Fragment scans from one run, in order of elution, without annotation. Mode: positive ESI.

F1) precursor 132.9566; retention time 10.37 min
121.9656 100
122.9694 3
123.9637 42

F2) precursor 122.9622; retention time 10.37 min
95.0598 47
98.9480 100
105.9549 51
110.9436 65

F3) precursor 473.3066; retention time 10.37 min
90.9760 8
107.9676 4
142.9134 5
173.0529 4
189.0532 6
266.9570 5
268.9588 8
298.0844 8
405.0045 4
425.1488 4
432.0693 4
466.7195 5
471.2153 6
471.3322 100

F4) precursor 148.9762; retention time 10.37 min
105.9513 3
108.9059 4
123.9637 100
124.9656 84
133.9600 49
134.9618 46
135.9576 3
146.9753 3

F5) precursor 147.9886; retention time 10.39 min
123.9639 100
124.9665 3
133.9596 54

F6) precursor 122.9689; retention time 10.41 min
80.9370 23
82.9357 18
103.8738 14
103.9621 14
107.9152 13
122.9668 100

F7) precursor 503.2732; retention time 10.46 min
181.0014 37
210.9975 32
243.3020 38
298.9707 44
299.1462 32
318.2832 32
393.2832 35
399.2431 51
437.1807 44
444.3008 33
457.2800 100
458.2838 49
500.3256 36
501.3221 52

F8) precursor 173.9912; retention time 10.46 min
88.9257 6
129.9493 25
130.1593 9
133.0573 6
149.9816 11
150.9273 16
150.9754 100
159.9758 5
160.9287 6
160.9711 57
161.9719 8
173.9913 63

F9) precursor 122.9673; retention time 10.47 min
80.9360 18
90.9326 24
103.9570 37
105.9545 30
110.9438 16
122.9698 100

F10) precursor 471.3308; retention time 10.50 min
90.9768 6
170.9652 8
177.0109 7
257.1069 7
264.9488 6
274.9713 6
333.1976 6
357.1289 6
385.0090 7
405.0614 8
468.9888 5
469.3271 7
469.4214 6
471.3286 100

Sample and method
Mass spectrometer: maXis
Study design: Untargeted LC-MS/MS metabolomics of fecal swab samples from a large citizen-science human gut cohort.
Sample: run type: blank
Data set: AmericanGut3K dataset
Repository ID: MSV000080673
